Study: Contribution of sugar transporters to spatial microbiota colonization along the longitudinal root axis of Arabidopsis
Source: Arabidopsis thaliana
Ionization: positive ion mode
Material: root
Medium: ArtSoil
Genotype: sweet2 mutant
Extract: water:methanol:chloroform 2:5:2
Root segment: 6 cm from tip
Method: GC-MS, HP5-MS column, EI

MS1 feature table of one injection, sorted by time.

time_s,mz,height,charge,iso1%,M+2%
845,201.0,1.6e3,-,-,-
845,300.1,1.1e3,-,-,-
845,241.1,1.1e3,-,-,-
846,204.0,2.3e3,-,-,-
846,217.1,7.9e3,-,-,-
846,218.1,2.6e3,-,-,-
846,191.0,3.6e3,-,-,-
846,195.0,1.7e3,-,-,-
846,231.0,1.4e3,-,-,-
846,192.0,1.6e3,-,-,-
846,193.0,2.8e3,-,-,-
846,194.1,4.4e3,-,-,-
846,119.0,4.1e3,-,-,-
846,179.0,3.9e3,-,-,-
846,165.0,1.5e3,-,-,-
847,91.0,2.7e3,-,-,-
847,178.0,2.5e3,-,-,-
847,111.0,1.5e3,-,-,-
847,189.0,2.5e3,-,-,-
847,333.1,4.4e3,1,35,22
847,219.1,1.9e3,-,-,-
847,292.1,4.6e3,1,30,20
847,305.0,1.8e3,-,-,-
852,316.0,1.4e3,-,-,-
852,173.0,1.2e3,-,-,-
856,379.1,1.8e3,1,37,26
857,248.0,1.7e3,-,-,-
857,171.0,1.3e3,-,-,-
857,111.0,1.3e3,-,-,-
857,204.1,4.4e3,-,-,-
857,205.0,4.2e3,-,-,-
857,156.0,4.0e3,-,-,-
857,332.1,2.1e3,-,-,-
857,406.1,1.8e3,-,-,-
857,141.0,1.3e3,-,-,-
857,68.0,1.1e3,-,-,-
857,217.1,8.2e3,-,-,-
857,101.0,6.9e3,-,-,-
857,116.0,6.7e3,-,-,-
857,176.0,6.5e3,1,20,10
